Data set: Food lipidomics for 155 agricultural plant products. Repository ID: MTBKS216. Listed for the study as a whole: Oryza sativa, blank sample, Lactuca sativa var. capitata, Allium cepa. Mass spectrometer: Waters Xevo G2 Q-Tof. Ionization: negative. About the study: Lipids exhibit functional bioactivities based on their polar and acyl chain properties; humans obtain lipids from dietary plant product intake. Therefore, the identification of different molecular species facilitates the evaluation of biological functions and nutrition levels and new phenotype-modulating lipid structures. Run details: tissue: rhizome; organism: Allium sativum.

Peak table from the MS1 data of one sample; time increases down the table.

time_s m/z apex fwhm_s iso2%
285 854.524 2.7e2 6 -
285 191.025 2.5e2 2 -
285 849.586 2.3e2 2 -
285 107.024 2.0e2 2 -
285 780.440 1.5e2 4 -
285 320.715 4.3e2 2 -
285 918.589 1.2e2 3 -
285 322.714 3.0e2 4 -
285 756.443 1.9e2 3 -
286 794.562 2.9e2 2 -
286 829.597 2.9e2 2 -
286 793.432 1.9e2 2 -
286 792.518 1.5e2 4 -
286 819.596 1.5e2 3 -
286 124.056 1.0e2 2 -
286 197.810 4.1e2 4 -
286 871.570 1.3e2 3 -
286 160.843 1.3e2 4 -
286 856.608 4.0e2 2 -
286 221.842 2.6e2 3 -
286 169.877 1.1e2 4 -
287 146.969 1.6e2 1 -
287 116.027 1.2e2 2 -
287 191.019 1.3e2 4 -
288 199.804 3.2e2 5 -
288 816.567 2.8e2 3 -
288 197.806 4.2e2 2 -
288 860.642 4.1e2 2 -
288 735.455 1.3e2 2 -
288 769.429 3.4e2 2 -
288 257.822 3.2e2 1 -
288 694.457 1.9e2 1 -
289 917.628 2.4e2 3 -
289 831.572 1.6e2 2 -
289 877.632 2.3e2 1 -
289 162.841 2.0e2 1 -
289 857.608 1.9e2 2 -
289 101.934 1.9e2 5 -
289 793.552 1.6e2 3 -
289 793.449 1.6e2 1 -
